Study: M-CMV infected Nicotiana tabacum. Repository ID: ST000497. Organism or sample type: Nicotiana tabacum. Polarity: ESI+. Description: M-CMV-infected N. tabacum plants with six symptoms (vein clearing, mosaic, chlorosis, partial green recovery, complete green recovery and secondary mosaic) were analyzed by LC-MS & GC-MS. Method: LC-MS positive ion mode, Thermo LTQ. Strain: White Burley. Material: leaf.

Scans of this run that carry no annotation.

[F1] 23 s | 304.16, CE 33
# m/z,relative abundance
286.88,100
199.22,20
286.25,8
285.24,2

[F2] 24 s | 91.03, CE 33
# m/z,relative abundance
90.89,100
72.92,18
73.92,1
61.02,1

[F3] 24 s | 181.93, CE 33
# m/z,relative abundance
134.08,100
133.07,48
135.02,39
163.94,24
163.07,7
136.01,6
164.96,5
161.94,3

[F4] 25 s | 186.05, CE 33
# m/z,relative abundance
169.08,100
170.05,74
167.11,61
168.10,41
109.99,27
94.93,21
142.82,17
157.11,12
138.97,12
151.07,11
149.12,9
103.95,9
119.93,9
81.86,5
123.07,4
158.16,4
76.90,4
149.94,4

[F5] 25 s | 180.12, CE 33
# m/z,relative abundance
162.98,100
134.04,65
133.08,59
135.08,18
162.00,14
160.96,11
132.08,8
151.00,4
123.07,4
180.01,3
146.91,2

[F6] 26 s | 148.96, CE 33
# m/z,relative abundance
148.91,100
131.02,39
129.90,36
120.92,20
131.89,18
102.01,14
121.99,11
118.94,8
102.86,6
132.84,2
72.97,2
87.97,2
107.01,2
104.98,1
92.93,1
117.08,1
112.96,1

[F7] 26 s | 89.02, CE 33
# m/z,relative abundance
88.87,100
60.78,22
70.99,1

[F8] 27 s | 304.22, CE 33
# m/z,relative abundance
286.89,100
199.12,17
285.59,3

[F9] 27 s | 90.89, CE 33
# m/z,relative abundance
90.81,100
72.95,16
61.92,2
61.02,2
71.93,1

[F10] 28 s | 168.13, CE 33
# m/z,relative abundance
149.88,100
151.01,69
149.19,39
120.96,24
122.04,21
140.08,11
138.87,10
123.06,6
132.06,4
167.96,4
134.99,3
148.29,3
131.15,3
125.10,2
127.05,2
137.04,2
126.05,2
136.05,2

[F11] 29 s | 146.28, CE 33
# m/z,relative abundance
129.06,100
71.87,44
74.90,26
112.07,12
146.10,5
57.91,3
126.96,3
130.15,3
128.18,2

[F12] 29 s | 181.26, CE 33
# m/z,relative abundance
134.04,100
133.03,64
135.09,34
163.01,24
164.04,7
161.96,6
132.11,5
136.11,4
148.92,3

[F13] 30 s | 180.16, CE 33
# m/z,relative abundance
134.03,100
163.18,100
132.97,74
135.05,19
162.06,12
131.94,11
160.94,11
122.86,5
151.19,3
180.06,3
147.00,3

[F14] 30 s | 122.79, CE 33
# m/z,relative abundance
104.78,100
122.93,61
103.87,8
78.92,4
93.90,4
95.03,3

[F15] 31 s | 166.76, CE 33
# m/z,relative abundance
148.76,100
121.04,8
166.88,6
134.85,5
139.13,3

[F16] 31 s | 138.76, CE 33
# m/z,relative abundance
120.83,100
139.04,22
92.71,9
68.92,6
94.90,5
111.00,3

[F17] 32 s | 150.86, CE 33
# m/z,relative abundance
132.87,100
150.86,9
122.90,8
131.96,8

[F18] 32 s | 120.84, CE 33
# m/z,relative abundance
102.68,100
120.82,4

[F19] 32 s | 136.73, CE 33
# m/z,relative abundance
136.98,100
117.73,49
92.97,40
118.89,28
108.89,20
89.86,13
90.93,12
88.74,9
107.82,9
95.07,7
80.95,5
100.70,4
93.95,3

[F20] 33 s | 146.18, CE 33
# m/z,relative abundance
129.02,100
71.81,45
74.82,23
112.14,13
146.05,6
114.74,4
57.93,3

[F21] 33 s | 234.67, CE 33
# m/z,relative abundance
215.94,100
217.03,85
234.89,37
189.10,33
207.05,18
202.92,10
188.10,9
201.92,6
184.13,5
84.83,4
163.00,4
191.18,3
205.84,3
179.16,3
190.24,2
220.90,2
175.03,2
218.16,2

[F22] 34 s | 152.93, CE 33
# m/z,relative abundance
133.88,100
134.95,88
124.02,12
152.92,10
125.03,5
106.90,5
108.99,4
136.01,4
120.88,2
110.81,2

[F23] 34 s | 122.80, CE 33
# m/z,relative abundance
104.86,100
122.97,9
103.86,7

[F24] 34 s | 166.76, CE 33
# m/z,relative abundance
148.80,100
134.91,23
166.85,6
121.04,5
138.98,5
123.07,4
152.85,3

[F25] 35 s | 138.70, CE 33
# m/z,relative abundance
120.86,100
92.84,79
68.80,18
95.06,14
119.91,14
82.89,10
111.01,9
108.87,9
129.38,8
97.05,5
101.20,4
110.06,4
131.88,3
56.92,3
80.99,3
98.98,2
106.90,2

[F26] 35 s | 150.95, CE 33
# m/z,relative abundance
132.95,100
150.82,7
123.03,2

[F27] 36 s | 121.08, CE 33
# m/z,relative abundance
102.74,100
120.84,3

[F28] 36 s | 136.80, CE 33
# m/z,relative abundance
136.99,100
117.92,59
118.93,58
92.92,30
94.86,11
107.95,8
108.87,8
90.05,8
88.79,5
80.96,5
104.05,3
90.86,3
106.99,3
110.06,2
105.00,1
99.99,1

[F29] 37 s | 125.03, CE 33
# m/z,relative abundance
106.85,100
124.87,52
105.89,11

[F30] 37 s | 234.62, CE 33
# m/z,relative abundance
215.94,100
217.01,47
189.15,21
188.02,11
163.12,10
206.99,8
218.19,6
205.90,4
201.89,4
156.99,3
203.08,3
219.78,2
184.03,2
174.91,2

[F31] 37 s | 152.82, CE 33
# m/z,relative abundance
134.79,100
133.85,59
152.97,12
106.86,6
120.89,3
124.05,3
111.01,2

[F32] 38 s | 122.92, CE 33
# m/z,relative abundance
122.72,100
104.89,2

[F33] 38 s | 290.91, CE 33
# m/z,relative abundance
206.83,100

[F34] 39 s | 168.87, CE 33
# m/z,relative abundance
122.86,100
152.03,28
151.22,3

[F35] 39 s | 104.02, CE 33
# m/z,relative abundance
104.02,100

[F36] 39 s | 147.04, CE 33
# m/z,relative abundance
129.94,100

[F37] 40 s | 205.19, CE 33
# m/z,relative abundance
187.12,100
169.93,42
186.25,13
169.06,7
188.02,3

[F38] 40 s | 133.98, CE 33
# m/z,relative abundance
115.87,100
87.88,24
86.88,11
133.91,7
101.01,3
73.99,2

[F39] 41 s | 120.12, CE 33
# m/z,relative abundance
101.82,100
73.97,89
120.09,57

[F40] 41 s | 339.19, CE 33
# m/z,relative abundance
169.93,100
152.18,32
169.16,22
151.46,22
284.15,14
134.08,10
132.93,9
302.32,6
303.17,5
170.99,4
113.93,4
283.07,4
285.09,4
101.93,3
301.43,3
100.99,2
132.09,2

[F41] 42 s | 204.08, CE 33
# m/z,relative abundance
186.12,100
168.92,37
185.12,23
158.06,12
168.05,9
187.01,8
113.90,4

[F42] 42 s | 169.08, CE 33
# m/z,relative abundance
77.93,100
152.03,96
73.85,37
123.12,17
151.03,17
122.04,9
133.83,9
55.89,6
150.00,5
141.07,4
101.88,3

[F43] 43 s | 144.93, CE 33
# m/z,relative abundance
126.89,100
97.96,13
84.94,7
98.98,7
125.99,6
96.90,5
145.17,5
116.93,5
108.93,3
127.94,3
72.74,2
70.70,2

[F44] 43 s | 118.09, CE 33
# m/z,relative abundance
118.00,100
99.94,87
101.00,11
86.89,8

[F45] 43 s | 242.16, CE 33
# m/z,relative abundance
79.93,100

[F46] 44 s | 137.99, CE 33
# m/z,relative abundance
137.96,100
118.93,6
90.99,2
108.67,1
119.98,1

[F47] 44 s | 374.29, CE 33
# m/z,relative abundance
339.23,100
338.35,37
170.06,9
357.05,7
356.09,3

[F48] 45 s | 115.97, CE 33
# m/z,relative abundance
115.89,100
69.89,40

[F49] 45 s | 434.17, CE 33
# m/z,relative abundance
416.84,100
255.06,52
416.04,9

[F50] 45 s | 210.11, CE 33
# m/z,relative abundance
193.01,100

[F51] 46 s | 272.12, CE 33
# m/z,relative abundance
254.97,100

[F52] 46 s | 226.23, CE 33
# m/z,relative abundance
123.95,100
102.89,21
124.98,6

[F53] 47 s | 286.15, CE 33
# m/z,relative abundance
123.94,100
251.08,6
268.97,3

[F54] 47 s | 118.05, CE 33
# m/z,relative abundance
100.83,100
117.97,66
99.98,18

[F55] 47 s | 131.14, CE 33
# m/z,relative abundance
113.98,100
130.99,19

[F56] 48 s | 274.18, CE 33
# m/z,relative abundance
199.02,100
200.08,6

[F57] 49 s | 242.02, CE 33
# m/z,relative abundance
223.99,100
224.90,31
206.86,19
188.95,18
223.36,11
79.80,3

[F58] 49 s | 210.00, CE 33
# m/z,relative abundance
192.96,100
201.32,4
191.10,3

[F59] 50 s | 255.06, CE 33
# m/z,relative abundance
122.92,100

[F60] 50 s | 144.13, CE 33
# m/z,relative abundance
84.03,100
144.00,36
124.96,5
85.03,4
127.01,4
